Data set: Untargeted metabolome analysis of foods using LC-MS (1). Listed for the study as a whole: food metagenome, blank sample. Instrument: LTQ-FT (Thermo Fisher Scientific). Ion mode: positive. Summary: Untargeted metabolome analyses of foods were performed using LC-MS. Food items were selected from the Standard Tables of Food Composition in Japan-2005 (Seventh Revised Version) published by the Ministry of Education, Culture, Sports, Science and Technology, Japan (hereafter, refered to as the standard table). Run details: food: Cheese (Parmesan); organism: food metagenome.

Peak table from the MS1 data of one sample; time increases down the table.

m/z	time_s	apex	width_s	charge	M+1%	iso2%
747.920	2516	3.8e5	10	2	63	-
894.570	2516	3.8e5	19	-	-	-
1069.791	2516	3.6e5	10	-	-	-
965.573	2516	3.4e5	29	1	56	-
1069.902	2516	3.3e5	12	-	-	-
703.162	2516	2.9e5	15	-	-	-
1229.406	2516	2.6e5	11	2	198	-
962.910	2517	3.7e5	13	-	-	-
875.374	2517	3.7e5	16	-	-	-
875.829	2517	3.3e5	8	-	-	-
757.404	2517	3.0e5	19	-	-	-
1093.029	2517	2.8e5	18	-	-	-
866.818	2519	4.9e5	15	3	132	-
875.464	2519	4.5e5	12	-	-	-
802.592	2519	3.7e5	13	-	-	-
743.559	2519	3.2e5	20	-	-	-
963.108	2519	3.2e5	12	-	-	-
650.489	2519	3.2e5	17	-	-	-
875.192	2519	3.1e5	8	-	-	-
951.566	2519	3.0e5	13	-	-	-
836.274	2521	4.4e5	12	-	-	-
1114.478	2521	3.9e5	20	-	-	-
996.027	2521	3.8e5	8	-	-	-
1040.382	2521	3.5e5	15	-	-	-
802.676	2521	3.4e5	10	-	-	-
962.811	2521	3.2e5	12	-	-	-
813.019	2521	3.1e5	12	-	-	-
1069.679	2521	2.8e5	10	-	-	-
650.613	2521	2.7e5	8	-	-	-
1203.510	2521	2.7e5	10	-	-	-
883.666	2521	2.7e5	13	-	-	-
743.130	2522	7.0e5	13	-	-	-
1253.786	2522	4.3e5	10	-	-	-
1335.146	2522	4.2e5	18	-	-	-
1003.330	2522	4.0e5	8	-	-	-
875.738	2522	3.8e5	17	-	-	-
912.297	2522	3.8e5	15	-	-	-
883.809	2522	3.8e5	15	-	-	-
802.426	2522	3.7e5	18	-	-	-
1253.659	2522	3.5e5	17	-	-	-
1114.810	2522	3.3e5	12	-	-	-
771.868	2522	3.2e5	12	-	-	-
954.507	2522	2.9e5	8	-	-	-
1201.922	2522	2.7e5	7	-	-	-
951.486	2522	2.6e5	15	-	-	-
848.677	2524	1.2e6	12	-	-	-
866.982	2524	8.9e5	15	-	-	-
740.249	2524	8.2e5	12	-	-	-
607.201	2524	7.5e5	17	-	-	-
743.270	2524	6.3e5	15	-	-	-
867.316	2524	5.8e5	12	-	-	-
740.082	2524	5.0e5	12	3	102	-
912.209	2524	4.6e5	12	-	-	-
690.505	2524	4.0e5	16	-	-	-
743.700	2524	4.0e5	13	-	-	-
673.218	2524	4.0e5	75	-	-	-
951.108	2524	3.8e5	8	-	-	-
888.097	2524	3.7e5	13	-	-	-
1201.825	2524	3.6e5	18	-	-	-
888.300	2524	3.4e5	12	-	-	-
912.114	2524	3.4e5	15	-	-	-
795.423	2524	2.8e5	13	-	-	-
1040.180	2524	2.7e5	12	-	-	-
824.824	2524	2.7e5	8	-	-	-
1003.430	2524	2.6e5	15	-	-	-
1060.848	2526	9.9e5	10	2	102	-
606.484	2526	9.4e5	13	-	-	-
557.563	2526	6.3e5	15	-	-	-
1003.127	2526	5.0e5	12	-	-	-
690.514	2526	4.4e5	18	-	-	-
607.344	2526	4.4e5	12	-	-	-
824.889	2526	3.9e5	13	-	-	-
1335.032	2526	3.3e5	21	3	145	-
1003.230	2526	3.2e5	17	-	-	-
1060.595	2526	3.1e5	15	-	-	-
954.408	2526	2.8e5	10	-	-	-
912.027	2526	2.7e5	15	-	-	-
802.508	2526	2.7e5	18	-	-	-
634.642	2526	2.6e5	10	-	-	-
764.758	2527	1.5e6	12	-	-	-
892.302	2527	1.2e6	15	-	-	-
849.680	2527	1.1e6	13	-	-	-
1061.098	2527	9.8e5	13	2	72	-
891.300	2527	9.8e5	13	-	-	-
531.050	2527	6.6e5	13	-	-	-
530.925	2527	4.8e5	13	-	-	-
917.709	2527	4.6e5	13	-	-	-
655.651	2527	4.5e5	13	-	-	-
917.910	2527	4.0e5	8	-	-	-
655.795	2527	3.4e5	13	-	-	-
772.097	2527	3.3e5	10	-	-	-
825.021	2527	3.2e5	13	-	-	-
883.735	2527	2.7e5	18	-	-	-
655.936	2527	2.7e5	18	-	-	-
636.930	2529	1.1e6	13	1	26	-
1114.125	2529	8.7e5	12	2	93	-
765.092	2529	8.2e5	11	-	-	-
557.689	2529	6.3e5	13	-	-	-
557.814	2529	5.3e5	13	-	-	-
637.788	2529	4.8e5	18	-	-	-
1092.479	2529	3.8e5	17	-	-	-
764.423	2529	3.4e5	15	-	-	-
917.308	2529	3.4e5	15	-	-	-
1192.926	2529	3.2e5	13	-	-	-
1084.745	2529	3.1e5	10	-	-	-
1325.578	2529	2.8e5	38	-	-	-
1334.924	2529	2.6e5	12	3	167	-
637.645	2531	1.4e6	16	-	-	-
523.300	2531	1.3e6	13	-	-	-
653.873	2531	1.2e6	10	-	-	-
523.099	2531	1.2e6	10	-	-	-
523.500	2531	1.1e6	11	-	-	-
1114.376	2531	9.8e5	13	2	72	-
764.590	2531	9.0e5	13	3	144	-
917.509	2531	5.6e5	12	-	-	-
655.508	2531	5.3e5	10	-	-	-
613.813	2531	5.2e5	18	-	-	-
690.539	2531	5.1e5	13	-	-	-
531.175	2531	4.9e5	16	-	-	-
523.701	2531	4.4e5	18	-	-	-
557.940	2531	4.3e5	11	-	-	-
967.415	2531	4.2e5	62	-	-	-
1114.590	2531	4.1e5	13	-	-	-
871.162	2531	3.9e5	10	3	159	-
789.184	2531	3.8e5	18	-	-	-
654.375	2531	3.4e5	14	-	-	-
564.308	2531	3.4e5	8	-	-	-
552.435	2531	3.3e5	10	-	-	-
1201.517	2531	3.1e5	17	-	-	-
531.300	2531	3.0e5	15	-	-	-
424.952	2531	2.8e5	10	-	-	-
394.599	2531	2.6e5	7	-	-	-
653.623	2532	7.6e5	10	2	96	-
744.085	2532	5.1e5	16	-	-	-
549.309	2532	4.8e5	14	-	-	-
1201.627	2532	3.5e5	13	-	-	-
558.065	2532	3.0e5	8	-	-	-
690.526	2534	4.6e5	35	-	-	-
613.803	2534	4.5e5	19	-	-	-
789.169	2534	3.3e5	19	-	-	-
549.509	2534	2.9e5	14	-	-	-
686.134	2534	2.9e5	12	-	-	-
549.107	2535	7.8e5	14	-	-	-
548.908	2535	3.7e5	7	-	-	-
1212.428	2537	1.1e6	28	-	-	-
627.339	2537	1.1e6	10	2	66	-
1346.991	2537	8.9e5	16	-	-	-
1011.191	2537	7.2e5	9	-	-	-
962.240	2537	5.7e5	71	-	-	-
411.584	2537	5.6e5	7	3	66	-
616.873	2537	5.0e5	10	2	73	-
552.419	2537	3.0e5	62	-	-	-
1349.222	2537	2.7e5	9	-	-	-
673.728	2537	2.6e5	13	-	-	-
1010.689	2538	1.2e6	20	3	96	-
1011.106	2538	1.0e6	19	-	-	-
1103.206	2538	7.2e5	19	-	-	-
1010.606	2538	6.3e5	18	3	208	-
1349.364	2538	5.9e5	12	-	-	-
1010.521	2538	5.6e5	14	-	-	-
1102.204	2538	5.3e5	17	-	-	-
1345.475	2538	4.7e5	25	-	-	-
1127.630	2538	3.4e5	63	-	-	-
1104.296	2538	3.1e5	9	-	-	-
1325.466	2538	3.1e5	31	-	-	-
1345.583	2538	2.6e5	29	-	-	-
1010.772	2540	1.3e6	19	-	-	-
1102.296	2540	1.1e6	16	-	-	-
1213.327	2540	9.9e5	24	-	-	-
1103.115	2540	9.9e5	13	-	-	-
1212.328	2540	6.4e5	13	-	-	-
562.295	2540	5.4e5	12	2	62	-
1213.409	2540	4.9e5	9	-	-	-
613.770	2540	4.8e5	7	-	-	-
757.012	2540	4.6e5	9	-	-	-
563.832	2540	3.6e5	81	-	-	-
1094.568	2540	3.3e5	26	-	-	-
1122.353	2540	3.1e5	66	-	-	-
841.121	2540	2.8e5	65	-	-	-
1010.436	2540	2.7e5	18	-	-	-
933.095	2540	2.6e5	15	-	-	-
1346.879	2541	5.0e5	12	-	-	-
1204.017	2541	4.6e5	15	-	-	-
1349.138	2541	4.1e5	15	-	-	-
1346.813	2541	4.1e5	29	-	-	-
757.211	2541	3.5e5	9	-	-	-
1351.577	2541	3.2e5	18	-	-	-
673.673	2541	2.7e5	18	-	-	-
1346.922	2543	1.3e6	18	-	-	-
1338.138	2543	4.1e5	23	-	-	-
1337.582	2543	3.9e5	10	3	205	-
1351.694	2543	2.6e5	14	-	-	-
1213.227	2544	1.3e6	21	1	19	-
735.061	2544	1.0e6	9	3	92	-
1103.297	2544	5.2e5	16	-	-	-
1325.243	2544	3.3e5	28	-	-	-
789.142	2544	2.9e5	15	-	-	-
1351.469	2544	2.6e5	16	-	-	-
1193.014	2546	3.9e5	12	-	-	-
1325.129	2546	3.3e5	24	-	-	-
1348.253	2547	9.3e5	18	-	-	-
1094.748	2547	4.9e5	7	-	-	-
1204.321	2547	3.8e5	26	-	-	-
1355.147	2547	2.8e5	14	-	-	-
1363.819	2549	5.8e5	19	-	-	-
1337.472	2549	4.0e5	16	3	145	-
1338.029	2549	4.0e5	20	-	-	-
1363.928	2550	5.8e5	14	-	-	-
847.170	2550	5.7e5	11	-	-	-
313.155	2550	4.4e5	17	-	-	-
931.687	2550	3.8e5	14	-	-	-
847.351	2550	3.8e5	6	-	-	-
981.864	2550	3.6e5	11	3	162	-
1204.121	2550	3.5e5	25	-	-	-
931.886	2550	3.4e5	16	-	-	-
842.171	2550	3.3e5	13	-	-	-
982.032	2552	4.7e5	11	3	92	-
847.066	2552	4.5e5	9	-	-	-
842.028	2552	4.5e5	9	-	-	-
1164.608	2552	3.8e5	13	-	-	-
842.310	2552	3.4e5	8	-	-	-
847.258	2552	3.4e5	16	-	-	-
1349.466	2552	3.0e5	15	-	-	-
1212.227	2552	2.8e5	11	-	-	-
931.586	2553	4.1e5	14	-	-	-
841.885	2553	3.6e5	9	-	-	-
1227.637	2553	3.6e5	13	-	-	-
1034.985	2553	3.5e5	14	3	178	-
1164.735	2553	3.5e5	14	-	-	-
931.785	2553	3.5e5	18	-	-	-
1034.872	2553	3.1e5	18	-	-	-
1349.254	2553	3.0e5	34	-	-	-
1364.153	2553	2.9e5	11	-	-	-
1035.210	2553	2.6e5	18	-	-	-
776.573	2555	6.0e5	11	-	-	-
1363.708	2555	4.8e5	14	-	-	-
613.781	2555	4.3e5	28	-	-	-
1035.096	2555	3.8e5	16	-	-	-
1363.593	2555	3.7e5	16	-	-	-
1364.040	2555	3.3e5	14	-	-	-
1363.488	2555	3.1e5	13	-	-	-
697.049	2555	3.0e5	13	3	176	-
1025.239	2555	2.7e5	12	-	-	-
1164.360	2557	4.0e5	13	-	-	-
846.897	2557	3.6e5	15	-	-	-
931.485	2557	3.5e5	13	2	58	-
776.490	2557	3.4e5	14	-	-	-
1164.111	2557	3.3e5	10	-	-	-
854.615	2557	3.0e5	15	-	-	-
847.080	2557	2.8e5	8	-	-	-
776.408	2557	2.8e5	15	3	149	-
711.171	2558	5.4e5	12	-	-	-
846.990	2558	4.6e5	10	-	-	-
1039.171	2558	4.1e5	7	-	-	-
711.572	2558	3.6e5	12	-	-	-
1065.258	2558	3.2e5	12	-	-	-
762.630	2558	3.2e5	13	-	-	-
865.971	2558	3.2e5	8	3	83	-
907.173	2558	3.0e5	7	3	100	-
789.149	2558	2.8e5	15	-	-	-
932.219	2558	2.8e5	15	-	-	-
888.496	2560	1.4e6	10	1	82	-
593.334	2560	1.1e6	13	-	-	-
670.856	2560	4.9e5	12	2	66	-
1164.235	2560	3.3e5	18	-	-	-
647.350	2560	3.1e5	8	2	105	-
847.444	2560	2.9e5	24	-	-	-
1065.357	2560	2.6e5	10	-	-	-
588.081	2562	4.8e5	15	-	-	-
647.600	2562	4.7e5	10	-	-	-
1184.328	2562	4.4e5	12	3	174	-
1025.540	2562	3.9e5	15	-	-	-
766.622	2562	3.9e5	12	-	-	-
836.169	2562	3.2e5	14	-	-	-
789.033	2562	3.1e5	14	-	-	-
1174.909	2563	5.6e5	14	-	-	-
789.184	2563	3.3e5	19	-	-	-
1102.740	2563	3.3e5	12	-	-	-
766.421	2563	3.3e5	12	-	-	-
587.830	2563	3.1e5	17	-	-	-
968.599	2563	2.8e5	12	-	-	-
968.689	2563	2.7e5	20	-	-	-
672.234	2565	1.2e6	12	-	-	-
940.728	2565	9.8e5	14	-	-	-
671.518	2565	8.9e5	14	1	50	-
672.378	2565	4.9e5	15	-	-	-
1175.410	2565	3.5e5	14	-	-	-
711.250	2565	2.9e5	10	-	-	-
761.255	2565	2.9e5	15	-	-	-
939.725	2567	6.3e5	15	-	-	-
819.968	2567	4.2e5	10	-	-	-
587.955	2567	4.0e5	19	-	-	-
1174.659	2567	3.4e5	15	2	176	-
819.737	2567	3.3e5	12	-	-	-
829.457	2567	2.9e5	15	3	222	-
995.350	2567	2.9e5	12	-	-	-
711.541	2567	2.7e5	17	-	-	-
783.407	2567	2.7e5	10	3	93	-
968.507	2567	2.6e5	10	-	-	-
829.625	2570	7.2e5	14	3	78	-
613.801	2570	3.4e5	23	-	-	-
566.317	2572	1.4e6	10	1	12	-
560.305	2572	5.1e5	10	3	89	-
868.069	2572	2.7e5	13	3	120	-
566.717	2574	1.4e6	10	-	-	-
707.645	2574	5.9e5	8	2	117	-
636.562	2574	4.6e5	12	-	-	-
636.762	2574	3.7e5	10	-	-	-
798.247	2574	2.7e5	12	-	-	-
665.541	2574	2.7e5	12	-	-	-
870.686	2574	2.6e5	11	-	-	-
788.086	2574	2.6e5	12	-	-	-
707.895	2575	6.9e5	13	2	45	-
566.918	2575	6.1e5	15	-	-	-
701.058	2575	5.1e5	8	-	-	-
700.893	2575	3.4e5	10	3	92	-
567.119	2575	2.9e5	12	-	-	-
701.392	2575	2.7e5	15	-	-	-
277.119	2582	4.0e5	23	-	-	-
847.678	2583	5.6e5	13	-	-	-
847.879	2583	3.7e5	11	-	-	-
1022.609	2583	3.4e5	13	1	66	-
847.478	2585	3.6e5	16	-	-	-
1105.102	2585	3.4e5	9	2	73	-
927.342	2585	2.9e5	11	-	-	-
706.566	2585	2.6e5	16	3	66	-
873.973	2586	4.0e5	13	2	92	-
1104.936	2586	3.9e5	13	3	106	-
947.375	2586	3.0e5	15	-	-	-
883.472	2588	9.3e5	10	2	100	-
570.318	2588	8.1e5	11	2	60	-
890.364	2589	3.0e5	14	-	-	-
610.553	2591	1.2e6	10	-	-	-
611.154	2591	7.3e5	12	-	-	-
763.191	2593	1.1e6	10	-	-	-
762.940	2593	5.0e5	10	2	149	-
509.129	2593	5.0e5	12	3	54	-
1112.708	2593	3.9e5	12	-	-	-
1112.579	2593	3.8e5	10	-	-	-
863.228	2593	3.0e5	7	-	-	-
1112.452	2593	2.9e5	14	-	-	-
809.603	2593	2.7e5	8	-	-	-
1271.378	2593	2.6e5	7	-	-	-
1079.982	2595	4.7e5	12	-	-	-
611.355	2595	4.4e5	14	-	-	-
763.692	2595	4.1e5	12	-	-	-
1112.829	2595	4.1e5	14	-	-	-
508.962	2595	3.5e5	8	3	131	-
613.789	2595	3.2e5	35	-	-	-
1079.581	2596	8.0e5	12	-	-	-
899.651	2596	7.7e5	12	3	134	-
1079.380	2596	7.0e5	12	-	-	-
1093.461	2596	6.2e5	8	-	-	-
1093.607	2596	5.9e5	12	-	-	-
1079.782	2596	5.3e5	12	-	-	-
1079.179	2596	4.1e5	10	-	-	-
570.324	2598	9.2e5	12	-	-	-
1328.418	2598	6.8e5	14	3	133	-
899.484	2598	5.4e5	12	3	169	-
927.498	2598	5.2e5	10	3	203	-
1093.321	2598	5.1e5	14	-	-	-
1093.178	2598	4.7e5	7	-	-	-
956.782	2598	4.6e5	10	-	-	-
1093.750	2598	3.6e5	14	-	-	-
1113.601	2598	3.5e5	9	-	-	-
398.724	2598	3.3e5	8	-	-	-
265.823	2598	3.2e5	12	-	-	-
996.509	2598	3.0e5	10	2	81	-
957.032	2598	2.8e5	12	-	-	-
927.666	2600	1.1e6	10	2	66	-
569.750	2600	1.0e6	9	-	-	-
1113.201	2600	1.0e6	9	-	-	-
1113.403	2600	5.9e5	10	-	-	-
332.437	2600	5.6e5	12	-	-	-
221.630	2600	5.6e5	14	-	-	-
398.825	2600	4.4e5	12	-	-	-
221.574	2600	4.3e5	14	-	-	-
221.685	2600	4.2e5	14	-	-	-
332.354	2600	4.2e5	12	-	-	-
265.890	2600	4.1e5	14	-	-	-
332.521	2600	4.0e5	14	-	-	-
928.336	2600	3.8e5	9	-	-	-
1275.539	2600	3.1e5	8	-	-	-
265.957	2600	3.0e5	12	-	-	-
332.443	2600	3.0e5	14	-	-	-
1112.798	2600	3.0e5	10	1	99	-
686.383	2600	2.9e5	14	3	66	-
850.802	2600	2.9e5	10	-	-	-
686.551	2600	2.9e5	14	-	-	-
928.001	2601	7.1e5	12	-	-	-
766.568	2601	6.9e5	7	-	-	-
929.224	2601	4.6e5	10	-	-	-
797.817	2601	4.4e5	14	-	-	-
956.906	2601	4.0e5	10	-	-	-
690.510	2601	3.7e5	30	-	-	-
670.496	2601	3.5e5	15	-	-	-
398.725	2601	3.3e5	7	-	-	-
996.759	2601	3.1e5	10	-	-	-
766.426	2603	1.3e6	14	-	-	-
1072.395	2603	7.7e5	15	-	-	-
